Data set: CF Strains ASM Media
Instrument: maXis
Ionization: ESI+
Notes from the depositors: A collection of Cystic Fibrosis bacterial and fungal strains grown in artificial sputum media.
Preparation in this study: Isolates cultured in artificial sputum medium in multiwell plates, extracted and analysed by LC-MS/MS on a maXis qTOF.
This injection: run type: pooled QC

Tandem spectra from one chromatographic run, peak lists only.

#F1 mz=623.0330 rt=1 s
strong (>30%): 393.971 455.990 477.990 540.005 558.019 623.033
medium (5-30%): 247.929 267.941 268.921 269.939 290.930 291.939 331.956 353.961 391.974 395.959 411.977 413.974 415.977 433.986 469.042 475.990 478.979 479.997 540.072 541.007 615.655 620.582

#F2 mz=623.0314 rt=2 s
strong (>30%): 477.988 540.006 623.034
medium (5-30%): 125.990 146.969 204.978 209.229 267.943 287.942 292.922 331.952 351.967 353.958 373.963 393.956 413.971 415.975 437.003 455.980 457.992 470.766 475.990 478.991 540.075 541.004 558.013 602.034 602.751

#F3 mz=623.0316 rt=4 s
strong (>30%): 477.986 540.009 558.020 623.033
medium (5-30%): 208.965 288.931 329.023 329.954 331.958 333.953 334.930 349.967 353.953 393.971 395.966 404.826 415.975 418.043 433.991 441.080 455.983 472.882 475.995 476.051 478.978 490.177 541.012 559.024

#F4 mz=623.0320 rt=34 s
strong (>30%): 393.969 475.993 477.991 540.004 558.015 623.032
medium (5-30%): 131.004 184.972 204.974 270.007 289.952 290.924 331.951 333.951 351.959 353.955 391.982 413.980 414.101 415.972 455.989 464.267 476.990 478.994 541.007 556.022 608.234 620.938

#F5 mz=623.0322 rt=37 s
strong (>30%): 477.988 540.007 623.031
medium (5-30%): 162.969 168.002 245.940 248.808 254.925 269.934 289.947 292.918 309.952 331.957 340.864 349.963 375.970 388.672 392.029 393.977 407.052 413.975 415.974 416.949 455.990 475.992 541.009 556.289 558.015

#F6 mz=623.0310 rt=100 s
strong (>30%): 477.990 540.005 558.021 623.031
medium (5-30%): 184.969 245.938 264.975 270.978 275.342 287.951 311.936 329.950 331.955 338.819 349.964 354.953 378.398 388.346 393.965 415.974 416.966 455.986 456.999 475.991 476.993 541.005 580.908 602.032

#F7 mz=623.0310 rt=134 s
strong (>30%): 415.969 477.992 540.004 623.030
medium (5-30%): 125.989 227.988 247.935 270.002 289.945 290.920 291.947 292.932 292.976 309.948 331.951 351.961 371.969 393.971 455.984 475.993 478.996 520.008 532.098 539.885 541.013 558.013 621.310 621.494

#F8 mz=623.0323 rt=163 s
strong (>30%): 393.965 415.973 477.989 540.004 623.029
medium (5-30%): 82.947 99.095 278.923 287.959 289.928 290.009 302.031 311.948 331.951 335.163 352.015 353.953 371.955 373.962 391.979 412.020 413.974 455.982 475.987 478.982 541.001 558.018 621.310

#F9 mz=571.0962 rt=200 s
strong (>30%): 301.071
medium (5-30%): 156.011 164.928 226.020 226.804 271.033 293.011 294.014 296.019 298.095 302.074 303.068 306.145 308.812 311.213 323.193 333.012 334.039 344.991 364.025 365.016 382.974 401.031 413.021 424.968 437.001 490.929 497.961

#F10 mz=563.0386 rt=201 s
strong (>30%): 293.013
medium (5-30%): 156.011 294.016 295.008
weak (<5%): 271.033

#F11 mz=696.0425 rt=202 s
strong (>30%): 156.013 271.031 597.013
medium (5-30%): 108.044 271.077 272.040 273.030 293.013 311.019 314.982 367.004 369.973 387.039 425.024 579.003 579.227 579.992 581.990 583.992 594.973 597.136 598.018 601.019 608.925 617.806 618.995 638.017 659.956

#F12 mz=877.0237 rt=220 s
strong (>30%): 307.003
medium (5-30%): 285.023 286.029 308.007 308.999 310.002 310.061 313.057 325.010 330.979 348.010 348.040 577.826 592.009 612.989 702.902 765.223
weak (<5%): 156.013 196.128 290.952 299.191 328.018 398.939 448.933 533.025 594.003 596.855 688.942
